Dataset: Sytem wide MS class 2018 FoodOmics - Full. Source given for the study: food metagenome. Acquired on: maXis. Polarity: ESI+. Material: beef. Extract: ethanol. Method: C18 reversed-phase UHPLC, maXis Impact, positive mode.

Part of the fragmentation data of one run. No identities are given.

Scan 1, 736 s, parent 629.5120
264.271 4.7
626.545 5.3
627.536 7.1
629.514 100.0

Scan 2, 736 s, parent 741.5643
120.965 4.9
158.962 7.2
195.100 5.0
313.274 4.8
461.326 4.4
597.489 15.5
598.482 5.7
603.494 100.0
604.497 44.2
605.497 5.4
739.615 5.6
741.565 54.2

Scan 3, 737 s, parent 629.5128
144.081 5.3
325.274 7.3
339.290 8.1
627.531 5.6
627.555 6.7
629.512 100.0

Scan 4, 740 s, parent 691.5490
239.242 4.5
411.317 5.5
433.288 10.1
461.324 6.1
523.481 9.7
524.469 4.4
545.453 11.9
629.510 15.2
688.573 4.8
689.531 100.0
691.546 72.8

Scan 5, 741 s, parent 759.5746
120.967 6.2
164.008 8.1
183.064 15.4
184.073 14.1
211.093 6.6
415.223 4.8
477.325 4.6
478.319 4.6
503.335 11.6
597.480 4.6
599.504 7.0
619.477 13.2
623.507 16.3
629.516 13.0
630.510 9.4
693.544 13.8
717.440 5.0
735.159 8.1
756.596 5.3
757.532 5.3
757.584 8.9
759.573 100.0

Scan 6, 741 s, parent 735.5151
120.965 9.8
164.010 5.0
183.062 7.6
313.275 7.0
573.484 5.3
595.466 5.0
597.482 9.1
602.549 100.0
603.498 4.9
603.552 33.3
667.525 47.1
668.529 24.9
732.585 6.8
733.561 22.9

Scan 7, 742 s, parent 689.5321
167.068 5.4
211.208 1.9
239.240 2.4
411.311 6.9
433.289 12.9
434.294 4.0
439.341 4.7
461.324 6.6
462.326 2.9
523.467 4.3
524.477 2.8
545.453 5.2
546.459 3.5
602.540 1.7
603.556 1.6
617.509 1.6
618.517 12.7
619.525 1.7
686.443 7.8
686.563 1.8
686.601 2.9
687.452 1.8
687.548 2.6
689.533 100.0

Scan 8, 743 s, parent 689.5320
99.080 0.9
167.068 5.6
211.205 2.4
239.235 1.8
277.139 1.0
411.315 4.7
412.312 2.0
433.293 10.8
434.293 3.0
439.343 2.4
461.325 5.5
462.330 2.7
523.472 6.9
524.476 3.1
545.451 3.3
546.460 2.0
617.515 1.5
618.516 10.5
619.522 2.9
620.528 1.6
645.482 1.8
686.444 3.6
686.548 1.1
686.605 2.9
687.451 1.8
687.558 1.6
687.601 1.4
689.531 100.0

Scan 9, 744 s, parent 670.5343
602.548 100.0
603.550 44.5
604.554 10.5
667.527 6.9
668.537 4.0
670.534 3.0

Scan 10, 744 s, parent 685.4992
90.979 2.6
167.065 5.5
277.140 2.8
296.241 2.0
411.310 6.2
433.291 10.6
439.344 2.0
461.328 6.7
523.469 5.8
545.452 4.1
617.430 1.9
617.511 100.0
618.515 41.9
619.518 6.4
620.526 2.2
645.471 2.3

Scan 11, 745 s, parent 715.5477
81.072 1.7
127.076 1.9
167.067 6.1
211.205 1.3
411.303 1.2
433.292 4.7
437.326 2.6
438.328 1.0
439.333 1.2
459.310 8.9
460.306 1.6
461.325 5.1
462.322 1.6
465.358 0.9
466.365 1.4
487.341 4.6
488.344 1.1
549.489 7.9
550.490 3.3
571.472 4.8
572.470 2.2
573.483 1.8
575.505 0.9
591.495 1.1
644.530 3.0
712.594 1.0
713.456 1.0
715.548 100.0

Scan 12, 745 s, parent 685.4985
90.977 3.2
167.069 2.7
302.212 1.6
327.227 2.6
411.308 1.5
433.296 2.4
523.471 1.7
545.438 1.8
617.512 100.0
618.513 49.7
619.520 8.0
683.556 1.6

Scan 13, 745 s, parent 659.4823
90.978 5.6
590.547 13.2
591.496 100.0
592.500 42.9
593.497 10.0
656.501 4.4
656.597 5.3

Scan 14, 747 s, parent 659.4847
90.978 4.2
301.214 2.9
590.550 11.3
591.495 100.0
592.499 41.1
593.498 7.7
656.598 4.4

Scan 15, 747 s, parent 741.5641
167.071 5.5
459.310 8.8
485.314 4.0
487.343 7.7
575.500 8.4
597.488 12.6
598.480 5.5
617.511 3.6
738.630 7.1
741.562 100.0

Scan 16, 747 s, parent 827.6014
184.074 4.6
251.092 3.8
307.155 19.2
308.151 4.5
571.362 14.5
572.368 4.4
591.485 4.4
601.407 6.3
824.651 4.7
825.630 5.5
827.606 100.0

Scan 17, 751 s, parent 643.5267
296.238 16.6
297.243 11.1
298.241 6.3
399.272 16.7
400.271 23.2
401.265 5.7
641.556 6.3
643.528 100.0

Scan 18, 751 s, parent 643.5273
144.082 3.2
296.239 14.5
297.243 14.9
298.243 4.4
399.267 15.7
400.272 18.8
401.266 10.1
640.413 3.7
641.458 3.0
641.582 3.3
643.526 100.0

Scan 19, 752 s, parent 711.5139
571.469 3.1
573.485 4.4
643.526 100.0
644.529 52.0
645.536 11.4
709.550 2.2

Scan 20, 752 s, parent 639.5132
144.080 2.4
250.251 2.3
253.198 2.3
270.223 9.3
271.226 2.4
296.241 92.4
297.243 21.1
298.237 4.0
399.267 100.0
400.270 23.6
401.264 10.3
621.582 3.0
636.561 9.0
637.547 4.0

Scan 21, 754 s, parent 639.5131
144.080 4.5
250.251 2.8
270.224 7.9
283.263 5.8
296.241 100.0
297.245 20.8
298.231 2.8
311.292 2.7
328.231 2.9
399.267 94.6
400.271 20.4
401.272 6.7
636.558 11.5
637.575 3.1
639.507 2.9

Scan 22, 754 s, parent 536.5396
252.268 100.0
253.272 21.5
256.264 8.4
282.279 18.6
282.316 9.4
283.277 4.2
299.305 4.0
518.536 3.8

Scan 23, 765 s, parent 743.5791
223.133 12.2
461.323 5.6
487.347 6.1
489.354 5.6
521.465 5.4
543.431 5.4
605.504 14.4
741.490 6.8
741.567 8.9
743.580 100.0

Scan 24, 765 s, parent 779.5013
184.075 28.3
643.457 9.4
643.526 100.0
644.529 40.0
645.529 16.4
776.611 5.5

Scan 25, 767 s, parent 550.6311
298.346 3.7
547.520 10.6
548.529 5.8
550.630 100.0

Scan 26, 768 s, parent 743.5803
184.075 3.5
195.102 8.5
461.327 5.0
571.472 5.6
701.445 4.4
740.613 4.7
741.471 4.8
741.570 11.3
743.578 100.0

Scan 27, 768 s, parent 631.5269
628.105 11.6
628.436 14.5
628.765 12.9
629.097 5.3
629.450 5.4
629.513 6.9
631.529 100.0

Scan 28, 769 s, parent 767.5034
90.978 8.6
339.293 7.5
363.282 5.0
547.475 5.0
623.505 28.4
624.510 15.6
625.508 6.4
631.526 100.0
632.529 52.7
633.532 7.9
763.839 22.4
764.179 5.3
764.504 7.7
765.535 8.7

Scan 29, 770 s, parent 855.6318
158.079 2.3
184.076 2.9
279.121 23.0
279.272 3.8
280.126 2.2
361.277 1.9
562.292 2.1
573.375 5.7
577.520 1.9
583.503 4.4
584.508 2.9
599.387 6.8
600.390 2.7
802.537 2.0
851.646 2.1
852.640 2.9
853.632 6.0
855.632 100.0

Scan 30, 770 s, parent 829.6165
184.074 4.5
279.121 21.4
573.379 17.4
826.630 8.5
827.616 7.4
829.615 100.0

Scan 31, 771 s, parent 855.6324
220.039 1.5
226.950 1.2
279.120 15.7
279.268 1.8
280.123 1.8
335.182 1.3
573.379 4.0
574.374 1.5
583.510 4.8
584.514 2.0
599.389 7.2
600.392 3.8
852.634 1.1
853.602 1.2
853.654 1.7
855.632 100.0

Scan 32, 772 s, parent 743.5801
549.493 9.1
571.471 5.2
604.486 6.1
605.511 35.7
606.515 10.3
607.517 4.9
701.450 8.5
740.464 6.6
741.453 5.6
741.572 11.0
743.579 100.0

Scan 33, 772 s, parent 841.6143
293.136 29.7
294.142 5.4
587.393 4.6
605.511 8.4
837.660 24.6
838.545 5.1
838.658 21.5
839.495 4.5
839.657 9.3
841.618 100.0

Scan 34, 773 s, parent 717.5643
195.098 3.8
211.208 2.2
439.342 3.8
461.325 11.9
462.326 2.6
463.337 2.6
467.375 2.6
489.353 4.9
490.362 3.2
523.474 4.5
524.474 3.0
545.449 2.4
577.454 2.2
675.440 2.1
715.546 3.8
715.647 2.3
717.565 100.0

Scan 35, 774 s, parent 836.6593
90.977 5.4
158.962 18.0
226.951 11.6
293.139 5.8
631.528 7.7
669.552 6.1
769.603 5.5
832.640 4.5
833.630 6.0
836.660 100.0

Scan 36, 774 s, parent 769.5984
184.074 7.8
467.365 4.6
487.339 4.6
515.363 6.0
625.498 7.7
631.528 100.0
632.529 36.6
633.538 10.0
634.530 4.6
766.477 9.0
767.481 5.0
767.598 5.3
769.597 98.1

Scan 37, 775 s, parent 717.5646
109.099 2.2
120.964 1.7
155.107 2.1
195.100 7.3
196.100 1.6
211.207 1.4
439.342 5.2
440.346 2.6
461.324 10.0
462.327 3.3
463.324 1.4
467.379 3.0
489.356 6.0
523.467 4.1
524.472 2.9
545.447 3.1
573.498 3.2
574.501 1.3
675.435 2.5
715.527 1.5
717.564 100.0

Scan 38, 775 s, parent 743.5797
95.088 1.5
123.120 1.4
155.107 1.3
195.100 6.2
310.310 1.5
461.325 3.6
465.361 2.8
466.357 1.1
467.367 1.7
487.339 6.7
488.344 3.8
489.354 3.9
490.353 1.2
493.388 1.7
515.370 3.4
549.487 4.2
550.492 2.5
571.470 4.6
572.491 1.2
605.516 5.7
606.510 1.8
607.514 1.7
672.560 1.9
701.452 1.4
740.464 1.2
741.562 2.3
741.995 1.1
743.581 100.0

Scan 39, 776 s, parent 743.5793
121.104 1.0
151.146 1.0
173.116 1.5
195.098 8.5
196.101 1.3
439.339 1.7
461.327 2.0
462.325 1.2
465.357 3.1
466.360 1.2
467.375 1.9
487.338 7.8
488.347 2.8
489.356 6.4
493.392 2.0
515.374 3.6
516.372 1.0
549.489 5.7
550.488 2.3
571.471 3.8
605.510 7.3
606.515 3.1
701.453 1.2
741.491 1.8
741.574 1.2
743.580 100.0

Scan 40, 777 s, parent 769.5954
90.978 3.6
184.075 3.9
195.002 4.2
195.102 4.4
363.285 2.3
465.356 2.0
487.342 5.9
489.355 2.8
515.369 6.6
516.369 3.6
575.503 4.1
576.515 2.6
597.484 4.2
598.485 2.9
605.503 3.3
631.527 49.5
632.533 22.9
633.523 3.1
766.481 3.0
767.483 2.4
767.596 3.7
769.595 100.0

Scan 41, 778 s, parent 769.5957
109.100 2.3
184.074 6.4
195.002 3.4
195.099 11.1
364.296 2.2
465.360 4.5
487.340 8.1
488.338 2.3
491.374 2.6
515.368 4.9
516.382 2.0
575.503 5.4
576.508 2.3
597.492 3.6
598.487 2.4
631.527 50.4
632.535 19.5
633.531 3.9
766.481 2.0
766.551 2.4
767.576 4.4
769.596 100.0

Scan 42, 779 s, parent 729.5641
153.052 5.9
447.304 4.3
473.321 9.5
474.330 4.4
577.516 7.0
578.523 5.8
599.500 5.7
600.503 5.9
658.546 8.7
659.540 4.2
685.438 9.4
686.440 4.3
727.475 4.1
727.570 5.2
727.601 7.9
729.563 100.0

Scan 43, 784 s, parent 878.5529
120.967 5.1
158.082 6.8
176.091 6.9
198.072 8.9
206.018 10.9
220.036 10.9
260.029 40.8
278.039 19.1
279.268 15.0
283.018 24.7
296.051 100.0
297.053 12.4
463.222 5.6
601.519 23.2
602.522 22.1
603.526 9.8
605.492 5.7
609.525 24.4
610.532 9.3
703.467 26.3
704.469 13.5
746.512 6.9
808.482 15.8
809.491 9.0
842.535 9.9
843.534 5.3
876.543 6.6
878.550 45.3

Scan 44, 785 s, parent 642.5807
144.080 1.2
184.074 1.0
250.254 1.4
262.252 5.9
263.258 1.1
264.268 2.2
280.261 1.1
366.313 1.2
367.313 1.1
628.595 1.3
639.595 0.9
640.350 2.3
642.580 100.0

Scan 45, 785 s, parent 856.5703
107.087 5.1
109.102 6.4
121.101 5.9
122.061 12.2
131.088 6.8
135.118 11.5
158.081 27.2
176.091 19.3
184.074 19.7
203.179 6.7
220.036 18.1
261.258 5.2
274.069 5.5
279.268 58.6
280.272 15.1
287.236 5.3
296.050 5.5
361.275 20.3
362.275 5.8
516.308 5.5
562.292 19.4
563.296 7.8
583.509 100.0
584.513 53.4
585.518 12.1
802.532 11.5
803.546 8.0
856.568 10.7

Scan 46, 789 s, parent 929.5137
184.076 1.6
268.984 1.4
283.019 17.0
284.022 0.9
286.990 89.6
287.995 6.8
288.993 1.5
296.049 1.3
305.000 10.3
337.274 2.7
347.195 0.9
483.190 2.0
623.260 1.0
645.245 1.3
651.530 1.8
665.514 2.2
667.536 1.5
673.517 1.9
674.531 1.2
925.543 2.3
926.548 3.2
927.494 3.3
927.542 2.8
929.512 100.0

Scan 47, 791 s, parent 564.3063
81.071 2.6
86.098 8.3
90.977 14.9
129.055 2.1
131.086 3.4
133.100 3.5
145.100 2.3
146.982 100.0
147.982 3.1
149.132 2.3
158.964 43.5
164.992 5.1
184.073 4.8
203.180 2.7
226.951 79.2
294.939 2.2
359.261 5.1
361.274 34.7
362.277 5.5
381.241 3.5
383.254 19.3
384.259 4.7
479.216 2.2
505.231 10.2
506.237 2.3
507.248 89.3
508.253 13.1
509.253 2.5

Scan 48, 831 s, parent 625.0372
331.954 1.6
351.960 1.0
393.970 2.6
413.977 2.0
415.973 2.1
455.987 2.6
475.994 2.5
477.988 4.6
540.006 12.5
541.007 1.5
558.016 4.4
622.029 100.0
623.031 17.8

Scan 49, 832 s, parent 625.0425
331.954 1.3
393.970 2.9
413.977 1.7
415.971 1.7
455.987 2.6
475.993 3.1
477.988 5.0
540.006 12.0
541.009 1.9
558.016 4.0
622.029 100.0
623.032 17.3
